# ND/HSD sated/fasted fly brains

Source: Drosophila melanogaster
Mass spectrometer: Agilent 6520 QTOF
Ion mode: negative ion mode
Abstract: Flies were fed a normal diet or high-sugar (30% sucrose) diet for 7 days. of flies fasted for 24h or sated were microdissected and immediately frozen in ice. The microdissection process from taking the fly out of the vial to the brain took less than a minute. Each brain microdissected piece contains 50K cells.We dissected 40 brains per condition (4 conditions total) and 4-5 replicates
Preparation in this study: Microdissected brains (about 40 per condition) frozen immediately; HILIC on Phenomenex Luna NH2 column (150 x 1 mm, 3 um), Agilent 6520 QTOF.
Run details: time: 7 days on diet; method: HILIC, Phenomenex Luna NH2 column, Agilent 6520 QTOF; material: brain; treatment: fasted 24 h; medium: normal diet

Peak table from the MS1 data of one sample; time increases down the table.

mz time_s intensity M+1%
287.912 2088 6.8e2 -
441.872 2090 7.1e2 -
253.015 2091 7.8e2 -
209.069 2093 8.1e2 -
272.882 2093 7.2e2 -
177.041 2094 1.0e3 -
283.261 2095 1.2e3 -
457.829 2095 7.9e2 -
150.937 2096 1.0e3 -
500.841 2096 8.9e2 -
233.042 2097 9.5e2 -
193.052 2098 1.0e3 -
247.049 2098 1.0e3 -
253.022 2099 9.6e2 -
227.201 2099 7.8e2 -
287.908 2099 7.2e2 -
434.970 2100 8.5e2 -
283.264 2101 1.6e3 -
176.930 2101 6.9e2 -
293.890 2102 1.0e3 -
253.019 2102 9.7e2 -
727.989 2102 6.8e2 -
186.972 2103 9.0e2 -
723.982 2104 7.6e2 -
247.047 2106 9.7e2 -
138.939 2106 9.5e2 -
233.045 2107 9.4e2 -
439.872 2107 7.2e2 -
233.042 2108 1.1e3 -
235.181 2108 8.4e2 -
115.075 2110 1.3e3 -
457.833 2110 9.0e2 -
723.479 2110 8.5e2 -
417.073 2112 7.7e2 -
318.888 2113 1.0e3 -
254.905 2113 6.7e2 -
723.978 2113 6.7e2 -
358.879 2114 9.5e2 -
272.883 2114 6.7e2 -
272.879 2115 7.5e2 -
314.902 2116 8.6e2 -
380.906 2117 9.3e2 -
259.919 2119 8.5e2 -
257.926 2120 8.6e2 -
274.882 2122 1.2e3 -
168.961 2123 6.6e2 -
176.928 2124 6.9e2 -
727.994 2124 6.7e2 -
374.853 2125 8.3e2 -
457.827 2126 6.7e2 -
138.939 2127 8.8e2 -
456.832 2129 2.0e3 -
233.922 2130 1.5e3 -
247.050 2130 1.0e3 -
380.904 2131 7.1e2 -
318.888 2138 8.6e2 -
209.068 2138 7.3e2 -
234.923 2139 1.3e3 -
233.046 2139 1.3e3 -
235.177 2139 8.4e2 -
380.905 2140 8.8e2 -
457.834 2140 7.5e2 -
261.058 2141 8.9e2 -
330.916 2142 8.1e2 -
517.849 2145 7.3e2 -
370.863 2145 7.3e2 -
193.052 2146 1.1e3 -
233.924 2148 1.4e3 -
186.973 2148 1.4e3 -
285.100 2149 1.8e3 -
177.040 2149 1.1e3 -
156.947 2150 1.5e3 -
247.047 2150 1.3e3 -
253.023 2150 9.9e2 -
294.890 2150 8.6e2 -
314.902 2150 7.2e2 -
272.881 2151 7.9e2 -
354.855 2154 6.7e2 -
352.856 2155 1.3e3 -
287.911 2155 7.1e2 -
196.903 2155 6.7e2 -
141.016 2156 9.2e2 -
969.003 2156 9.1e2 -
994.035 2156 6.9e2 -
274.881 2157 1.0e3 -
199.168 2160 7.6e2 -
249.019 2161 1.1e3 -
177.042 2161 1.0e3 -
706.994 2161 9.1e2 -
969.007 2161 9.0e2 -
807.993 2161 8.6e2 -
233.043 2162 1.1e3 -
417.070 2163 6.9e2 -
475.839 2165 1.3e3 -
253.019 2165 8.9e2 -
227.200 2168 7.2e2 -
285.047 2169 1.4e3 -
285.097 2170 1.7e3 -
177.038 2170 8.3e2 -
209.066 2172 7.6e2 -
